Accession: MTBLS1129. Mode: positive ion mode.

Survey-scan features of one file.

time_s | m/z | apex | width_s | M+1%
138 | 136.062 | 1.5e4 | 4 | 7
138 | 320.080 | 5.9e3 | 4 | -
138 | 353.219 | 3.8e3 | 4 | -
138 | 282.907 | 3.6e3 | 4 | -
138 | 133.085 | 3.2e3 | 5 | -
138 | 375.190 | 3.3e3 | 4 | -
138 | 544.056 | 3.2e3 | 2 | -
139 | 569.321 | 4.1e3 | 3 | 35
139 | 393.970 | 3.6e3 | 2 | -
139 | 524.956 | 3.5e3 | 2 | 100
139 | 569.068 | 3.3e3 | 2 | -
139 | 394.224 | 3.7e3 | 2 | -
139 | 297.091 | 3.1e3 | 2 | -
140 | 346.223 | 1.4e4 | 2 | 19
140 | 276.181 | 5.2e3 | 2 | -
140 | 447.990 | 4.3e3 | 3 | 59
140 | 448.241 | 4.1e3 | 3 | -
140 | 229.155 | 1.4e4 | 3 | -
140 | 166.123 | 5.3e3 | 2 | -
140 | 391.010 | 3.2e3 | 2 | -
140 | 170.060 | 2.3e4 | 2 | 12
140 | 289.049 | 1.9e4 | 2 | 15
140 | 159.092 | 1.5e4 | 2 | -
140 | 132.080 | 1.4e4 | 2 | -
140 | 117.058 | 1.3e4 | 2 | -
140 | 115.054 | 1.2e4 | 2 | -
140 | 498.066 | 1.1e4 | 3 | -
140 | 130.064 | 1.0e4 | 2 | 15
140 | 227.078 | 1.0e4 | 2 | -
140 | 188.318 | 8.1e3 | 1 | -
140 | 142.065 | 7.8e3 | 2 | -
140 | 373.001 | 7.4e3 | 2 | 16
140 | 306.040 | 7.2e3 | 2 | -
140 | 302.082 | 5.7e3 | 2 | -
140 | 284.071 | 5.7e3 | 2 | -
140 | 145.085 | 5.3e3 | 1 | -
140 | 631.817 | 4.9e3 | 2 | -
140 | 631.563 | 3.7e3 | 3 | 94
140 | 160.076 | 3.7e3 | 2 | -
140 | 443.497 | 3.3e3 | 2 | -
140 | 302.196 | 3.2e3 | 3 | -
140 | 341.011 | 3.1e3 | 1 | -
140 | 193.520 | 3.1e3 | 2 | -
141 | 622.328 | 2.2e4 | 3 | -
141 | 178.134 | 1.2e4 | 2 | 12
141 | 622.827 | 7.9e3 | 3 | -
141 | 497.863 | 7.0e3 | 3 | -
141 | 498.262 | 6.5e3 | 3 | -
141 | 243.044 | 6.2e3 | 3 | -
141 | 442.990 | 5.0e3 | 3 | -
141 | 443.242 | 4.5e3 | 3 | -
141 | 329.195 | 4.2e3 | 3 | 46
141 | 498.464 | 3.8e3 | 3 | -
141 | 829.096 | 3.4e3 | 2 | 122
141 | 622.073 | 1.5e4 | 3 | 97
141 | 586.294 | 3.9e3 | 3 | 57
141 | 590.314 | 1.3e4 | 3 | -
141 | 279.092 | 7.3e3 | 25 | -
141 | 590.811 | 4.4e3 | 3 | -
141 | 654.339 | 4.3e3 | 3 | -
141 | 416.251 | 3.7e3 | 1 | 42
141 | 472.653 | 3.2e3 | 3 | -
142 | 708.356 | 1.2e4 | 2 | 43
142 | 566.890 | 8.9e3 | 2 | -
142 | 590.059 | 8.0e3 | 3 | 82
142 | 708.108 | 7.8e3 | 3 | 118
142 | 567.089 | 6.2e3 | 3 | -
142 | 472.450 | 4.4e3 | 3 | -
142 | 366.186 | 4.0e3 | 3 | 71
142 | 529.274 | 3.9e3 | 3 | -
142 | 472.254 | 3.5e3 | 2 | -
142 | 566.689 | 5.7e3 | 3 | -
142 | 639.834 | 5.5e3 | 3 | 76
142 | 640.084 | 5.0e3 | 2 | -
142 | 567.292 | 4.8e3 | 3 | -
142 | 512.270 | 3.7e3 | 2 | -
142 | 258.130 | 3.3e3 | 5 | -
142 | 574.480 | 3.3e3 | 3 | -
142 | 734.301 | 1.3e4 | 2 | 25
142 | 386.629 | 1.2e4 | 2 | 34
142 | 239.969 | 8.1e3 | 3 | -
143 | 577.261 | 2.4e4 | 2 | 25
143 | 220.026 | 4.7e3 | 3 | -
143 | 475.256 | 3.9e3 | 4 | 55
143 | 441.331 | 1.3e4 | 2 | 23
143 | 475.506 | 3.4e3 | 3 | 31
143 | 718.042 | 3.3e3 | 2 | 117
143 | 633.338 | 3.2e3 | 3 | 93
143 | 258.133 | 3.2e3 | 5 | -
143 | 682.040 | 6.1e3 | 2 | 128
143 | 281.113 | 4.4e3 | 2 | -
143 | 379.632 | 3.5e3 | 3 | -
143 | 633.329 | 3.1e3 | 3 | 95
143 | 145.001 | 3.5e3 | 14 | -
144 | 118.122 | 6.8e3 | 50 | -
144 | 509.606 | 4.9e3 | 2 | 87
144 | 692.046 | 8.6e3 | 2 | 115
144 | 448.255 | 5.0e3 | 2 | -
144 | 459.243 | 4.2e3 | 2 | 46
144 | 282.903 | 3.5e3 | 7 | -
144 | 456.235 | 3.6e3 | 2 | 47
144 | 448.749 | 3.4e3 | 3 | -
145 | 590.302 | 8.2e3 | 2 | -
145 | 276.181 | 7.2e3 | 2 | -
145 | 590.552 | 5.1e3 | 3 | -
145 | 472.925 | 4.8e3 | 3 | 74
145 | 236.992 | 3.4e3 | 7 | -
145 | 261.143 | 2.0e4 | 2 | 11
145 | 442.558 | 1.2e4 | 2 | 74
145 | 676.337 | 6.6e3 | 3 | 42
145 | 718.308 | 4.7e3 | 2 | 34
146 | 487.258 | 4.9e3 | 2 | 62
146 | 487.505 | 4.8e3 | 3 | -
146 | 676.083 | 4.2e3 | 3 | 105
146 | 378.630 | 4.1e3 | 2 | 38
146 | 339.163 | 3.7e3 | 1 | -
146 | 558.284 | 4.5e3 | 3 | -
146 | 558.036 | 3.9e3 | 3 | 80
146 | 300.202 | 7.5e3 | 3 | -
146 | 70.013 | 6.2e3 | 87 | -
146 | 533.866 | 4.5e3 | 2 | -
146 | 667.077 | 3.9e3 | 2 | 44
147 | 686.317 | 8.7e3 | 2 | 41
147 | 321.133 | 8.0e3 | 3 | 13
147 | 527.782 | 4.8e3 | 2 | 50
147 | 362.635 | 4.7e3 | 3 | 37
147 | 316.212 | 1.0e4 | 3 | 20
147 | 231.907 | 5.5e3 | 5 | -
148 | 257.979 | 1.1e4 | 15 | -
148 | 282.907 | 3.9e3 | 9 | -
148 | 239.966 | 9.7e3 | 7 | -
148 | 341.118 | 5.1e3 | 3 | -
149 | 319.137 | 7.0e3 | 3 | 10
149 | 470.722 | 6.1e3 | 2 | 55
149 | 271.920 | 3.7e3 | 3 | -
149 | 437.728 | 3.3e3 | 3 | 44
149 | 258.130 | 3.2e3 | 18 | -
149 | 301.119 | 1.2e4 | 4 | 12
149 | 384.771 | 1.4e4 | 2 | 42
149 | 477.562 | 3.9e3 | 2 | 78
149 | 424.896 | 3.2e3 | 2 | 91
150 | 760.882 | 1.3e4 | 3 | 79
150 | 174.022 | 4.8e3 | 2 | -
150 | 771.873 | 3.8e3 | 2 | 104
150 | 520.240 | 1.2e4 | 3 | 80
150 | 779.854 | 6.3e3 | 2 | 74
150 | 274.965 | 4.3e3 | 16 | -
151 | 88.954 | 2.4e4 | 1 | -
151 | 316.054 | 2.2e4 | 1 | -
151 | 318.878 | 1.2e4 | 1 | -
151 | 88.022 | 7.7e3 | 1 | -
151 | 280.098 | 7.7e3 | 2 | -
151 | 231.908 | 7.1e3 | 32 | -
151 | 120.082 | 6.8e3 | 1 | -
151 | 100.112 | 5.7e3 | 3 | -
151 | 368.845 | 5.5e3 | 3 | -
151 | 229.144 | 3.4e3 | 5 | -
151 | 275.983 | 3.2e3 | 1 | -
151 | 167.012 | 2.0e4 | 113 | -
151 | 169.046 | 7.7e3 | 115 | -
151 | 500.600 | 4.4e3 | 3 | 78
151 | 293.189 | 3.4e3 | 3 | -
152 | 585.375 | 1.1e4 | 3 | 35
152 | 523.234 | 5.0e3 | 2 | 76
152 | 295.128 | 7.3e3 | 2 | -
153 | 765.367 | 4.7e3 | 2 | 85
153 | 396.872 | 6.8e3 | 2 | 53
153 | 130.158 | 6.2e3 | 4 | -
153 | 560.255 | 3.8e3 | 2 | 92
153 | 820.899 | 4.2e3 | 2 | 96
154 | 365.155 | 1.1e4 | 2 | -
154 | 600.113 | 4.4e3 | 2 | -
154 | 600.311 | 3.5e3 | 3 | -
154 | 622.924 | 3.5e3 | 2 | -
154 | 186.036 | 3.3e3 | 119 | -
154 | 147.091 | 5.6e3 | 3 | -
154 | 500.262 | 3.7e3 | 2 | -
154 | 653.325 | 8.2e3 | 2 | 38
154 | 346.139 | 3.8e3 | 2 | 36
154 | 547.760 | 3.3e3 | 3 | 68
155 | 236.992 | 3.4e3 | 5 | -
155 | 532.652 | 3.2e3 | 2 | 103
155 | 547.303 | 3.2e3 | 2 | 83
155 | 271.916 | 3.7e3 | 10 | -
155 | 358.197 | 6.0e3 | 2 | -
155 | 526.044 | 5.8e3 | 3 | 57
155 | 526.291 | 5.7e3 | 2 | -
155 | 472.287 | 5.2e3 | 3 | 45
156 | 719.214 | 7.7e3 | 3 | -
156 | 363.163 | 5.5e3 | 2 | -
156 | 385.145 | 4.6e3 | 2 | -
156 | 246.170 | 1.0e4 | 2 | -
156 | 718.928 | 9.4e3 | 3 | -
156 | 719.075 | 9.1e3 | 3 | -
156 | 629.316 | 6.9e3 | 3 | -
156 | 629.442 | 6.5e3 | 3 | -
156 | 718.786 | 6.2e3 | 3 | -
156 | 629.067 | 5.7e3 | 3 | 78
156 | 838.416 | 5.6e3 | 3 | 142
156 | 719.358 | 5.3e3 | 3 | -
156 | 583.278 | 5.0e3 | 3 | 59
156 | 578.184 | 1.6e4 | 3 | -
156 | 770.398 | 1.3e4 | 3 | 57
156 | 627.997 | 9.0e3 | 2 | -
156 | 627.832 | 8.1e3 | 2 | 73
156 | 629.191 | 7.0e3 | 2 | -
156 | 834.250 | 6.7e3 | 3 | 157
156 | 678.786 | 5.3e3 | 3 | -
156 | 932.269 | 5.2e3 | 3 | -
156 | 753.394 | 5.2e3 | 2 | -
156 | 538.574 | 4.1e3 | 2 | -
156 | 456.233 | 3.8e3 | 2 | -
156 | 753.598 | 3.8e3 | 2 | -
156 | 719.503 | 3.3e3 | 3 | -
156 | 771.067 | 2.7e4 | 3 | -
156 | 578.303 | 2.4e4 | 2 | -
156 | 578.430 | 2.3e4 | 2 | -
156 | 709.652 | 2.1e4 | 2 | 41
156 | 993.504 | 2.1e4 | 3 | 15
156 | 660.491 | 1.7e4 | 3 | 23
156 | 661.204 | 1.7e4 | 2 | -
156 | 924.678 | 1.7e4 | 2 | -
156 | 679.068 | 1.6e4 | 2 | -
156 | 679.212 | 1.6e4 | 2 | -
156 | 827.756 | 1.6e4 | 2 | 74
156 | 924.880 | 1.6e4 | 2 | -
156 | 993.301 | 1.6e4 | 2 | 30
156 | 578.556 | 1.4e4 | 3 | -
156 | 792.077 | 1.4e4 | 2 | 74
156 | 678.926 | 1.3e4 | 2 | -
156 | 924.478 | 1.3e4 | 3 | 25
156 | 679.355 | 1.2e4 | 2 | -
156 | 925.079 | 1.1e4 | 2 | -
156 | 791.910 | 9.9e3 | 3 | 142
156 | 994.107 | 9.1e3 | 3 | -
156 | 621.072 | 8.8e3 | 2 | -
156 | 671.209 | 8.7e3 | 3 | -
156 | 594.311 | 8.1e3 | 2 | -
156 | 594.437 | 7.9e3 | 2 | -
156 | 777.057 | 7.9e3 | 2 | -
156 | 621.819 | 7.0e3 | 3 | -
156 | 679.501 | 6.9e3 | 3 | -
156 | 925.279 | 6.3e3 | 2 | -
156 | 578.803 | 6.1e3 | 3 | -
156 | 950.490 | 5.9e3 | 2 | -
156 | 587.306 | 5.8e3 | 3 | -
156 | 950.297 | 5.4e3 | 3 | -
156 | 594.186 | 5.3e3 | 2 | 67
156 | 776.891 | 5.2e3 | 3 | 137
156 | 678.779 | 5.1e3 | 3 | -
156 | 924.276 | 5.1e3 | 3 | -
156 | 791.742 | 4.9e3 | 2 | 78
156 | 538.284 | 4.8e3 | 3 | -
156 | 932.468 | 4.8e3 | 3 | -
156 | 594.565 | 4.6e3 | 3 | -
156 | 950.087 | 4.6e3 | 2 | -
156 | 753.189 | 4.5e3 | 3 | -
156 | 938.890 | 4.4e3 | 2 | -
156 | 932.067 | 4.3e3 | 3 | -
156 | 715.640 | 4.3e3 | 3 | -
156 | 628.329 | 4.2e3 | 3 | -
156 | 621.950 | 3.8e3 | 2 | -
156 | 679.637 | 3.7e3 | 3 | -
156 | 932.668 | 3.5e3 | 2 | -
156 | 939.283 | 3.5e3 | 2 | -
156 | 661.484 | 3.5e3 | 3 | -
156 | 695.222 | 3.3e3 | 2 | -
156 | 619.325 | 3.2e3 | 2 | -
156 | 695.075 | 3.2e3 | 2 | -
157 | 621.447 | 2.7e4 | 2 | -
157 | 621.318 | 2.6e4 | 3 | -
157 | 621.573 | 2.2e4 | 2 | -
157 | 621.195 | 2.0e4 | 3 | 58
157 | 993.705 | 2.0e4 | 2 | -
157 | 578.177 | 1.7e4 | 3 | 48
157 | 710.504 | 1.7e4 | 3 | -
157 | 993.903 | 1.5e4 | 3 | -
157 | 448.188 | 1.4e4 | 3 | 70
157 | 670.922 | 1.3e4 | 3 | -
157 | 671.066 | 1.2e4 | 3 | -
157 | 834.413 | 1.1e4 | 2 | 50
157 | 782.573 | 1.1e4 | 3 | 71
157 | 661.343 | 1.0e4 | 2 | -
157 | 670.780 | 1.0e4 | 3 | 67
157 | 782.405 | 8.4e3 | 2 | 125
157 | 834.244 | 8.3e3 | 3 | 126
157 | 834.746 | 7.8e3 | 2 | -
157 | 578.055 | 7.5e3 | 2 | -
157 | 642.479 | 6.8e3 | 3 | -
157 | 642.623 | 6.8e3 | 3 | -
157 | 587.184 | 6.1e3 | 3 | -
157 | 587.312 | 5.9e3 | 2 | -
157 | 715.356 | 5.9e3 | 2 | -
157 | 993.105 | 5.8e3 | 3 | -
157 | 671.351 | 5.4e3 | 3 | -
157 | 749.224 | 5.2e3 | 3 | 113
157 | 715.502 | 5.1e3 | 3 | -
157 | 642.764 | 5.1e3 | 3 | -
157 | 587.057 | 4.8e3 | 3 | 47
157 | 749.726 | 4.7e3 | 2 | -
157 | 939.086 | 4.5e3 | 2 | -
157 | 587.434 | 4.4e3 | 3 | -
157 | 452.729 | 4.3e3 | 3 | -
157 | 715.214 | 4.0e3 | 3 | -
157 | 670.636 | 3.9e3 | 2 | -
157 | 834.078 | 3.9e3 | 2 | 82
157 | 305.156 | 3.8e3 | 3 | -
157 | 562.420 | 3.8e3 | 2 | -
157 | 460.839 | 3.7e3 | 3 | 59
157 | 782.238 | 3.6e3 | 2 | -
157 | 627.659 | 3.5e3 | 3 | -
157 | 671.492 | 3.4e3 | 2 | -
157 | 562.175 | 3.4e3 | 3 | -
157 | 663.792 | 3.4e3 | 3 | 71
157 | 798.403 | 3.4e3 | 2 | -
157 | 642.194 | 3.4e3 | 2 | -
157 | 642.912 | 3.3e3 | 2 | -
157 | 619.320 | 3.3e3 | 3 | -
157 | 562.546 | 3.2e3 | 2 | -
157 | 694.931 | 3.2e3 | 2 | -
157 | 777.390 | 3.2e3 | 3 | -
157 | 749.391 | 7.6e3 | 3 | -
157 | 672.281 | 4.3e3 | 3 | 48
157 | 562.295 | 4.2e3 | 3 | -
157 | 938.678 | 3.5e3 | 2 | -
157 | 516.288 | 3.4e3 | 2 | 59
157 | 745.419 | 2.1e4 | 2 | 28
157 | 392.188 | 8.2e3 | 2 | 44
157 | 373.216 | 6.4e3 | 2 | 42
157 | 642.337 | 5.7e3 | 3 | -
157 | 384.202 | 3.5e3 | 2 | 61
158 | 520.306 | 6.9e3 | 2 | -
158 | 442.591 | 5.8e3 | 2 | 83
158 | 717.865 | 5.2e3 | 2 | 53
158 | 650.130 | 4.9e3 | 2 | 103
158 | 520.907 | 3.8e3 | 2 | -
158 | 574.494 | 1.3e4 | 2 | -
158 | 574.695 | 9.4e3 | 3 | -
158 | 520.505 | 8.9e3 | 3 | -
158 | 574.294 | 8.8e3 | 2 | -
158 | 650.379 | 6.3e3 | 2 | 42
158 | 574.894 | 6.0e3 | 3 | -
158 | 717.617 | 3.5e3 | 2 | 135
158 | 520.704 | 6.0e3 | 3 | -
158 | 646.629 | 4.8e3 | 3 | -
158 | 343.234 | 4.2e3 | 2 | 42
158 | 456.846 | 4.0e3 | 3 | -
158 | 677.926 | 3.7e3 | 3 | -
158 | 566.056 | 3.7e3 | 3 | -
158 | 646.772 | 3.7e3 | 3 | -
158 | 456.648 | 3.4e3 | 2 | -
158 | 646.485 | 3.3e3 | 3 | -
159 | 677.498 | 9.8e3 | 3 | -
159 | 677.640 | 8.9e3 | 2 | -
159 | 790.241 | 7.1e3 | 2 | 74
159 | 677.353 | 7.0e3 | 3 | -
159 | 592.935 | 6.4e3 | 3 | -
159 | 733.844 | 6.2e3 | 2 | 79
159 | 677.783 | 6.1e3 | 3 | -
159 | 593.189 | 5.5e3 | 2 | -
159 | 790.076 | 5.5e3 | 3 | 121
159 | 592.811 | 5.3e3 | 2 | 59
159 | 565.929 | 4.0e3 | 3 | -
159 | 754.231 | 3.4e3 | 2 | -
159 | 948.087 | 3.3e3 | 2 | -
159 | 948.292 | 3.2e3 | 2 | -
159 | 593.061 | 5.7e3 | 3 | -
159 | 282.903 | 3.9e3 | 5 | -
159 | 145.001 | 3.6e3 | 28 | -
159 | 177.138 | 3.4e3 | 5 | -
160 | 409.180 | 9.2e3 | 2 | -
160 | 391.946 | 3.2e3 | 3 | -
160 | 594.108 | 1.7e4 | 2 | -
160 | 593.707 | 1.4e4 | 2 | 14
160 | 594.508 | 4.9e3 | 2 | -
160 | 601.499 | 3.2e3 | 2 | -
160 | 593.907 | 1.9e4 | 2 | -
160 | 594.308 | 1.0e4 | 3 | -
160 | 742.136 | 7.6e3 | 3 | 63
160 | 495.091 | 6.4e3 | 3 | 60
160 | 571.101 | 5.6e3 | 2 | -
160 | 741.883 | 5.0e3 | 2 | 138
160 | 519.767 | 4.7e3 | 3 | -
160 | 728.041 | 4.3e3 | 2 | 59
160 | 494.922 | 4.1e3 | 2 | 145
160 | 666.846 | 4.1e3 | 2 | 114
160 | 571.502 | 3.7e3 | 2 | -
160 | 570.898 | 3.1e3 | 2 | -
161 | 742.127 | 8.2e3 | 3 | 59
161 | 667.092 | 6.7e3 | 2 | -
161 | 571.297 | 4.9e3 | 3 | -
161 | 728.208 | 4.7e3 | 3 | -
161 | 399.125 | 4.3e3 | 2 | -
161 | 624.331 | 3.8e3 | 3 | -
161 | 336.194 | 3.7e3 | 3 | -
161 | 699.357 | 3.5e3 | 2 | -
161 | 377.147 | 7.4e3 | 2 | 18
161 | 728.383 | 3.5e3 | 3 | -
161 | 272.186 | 1.6e4 | 2 | 14
161 | 543.616 | 1.4e4 | 2 | 83
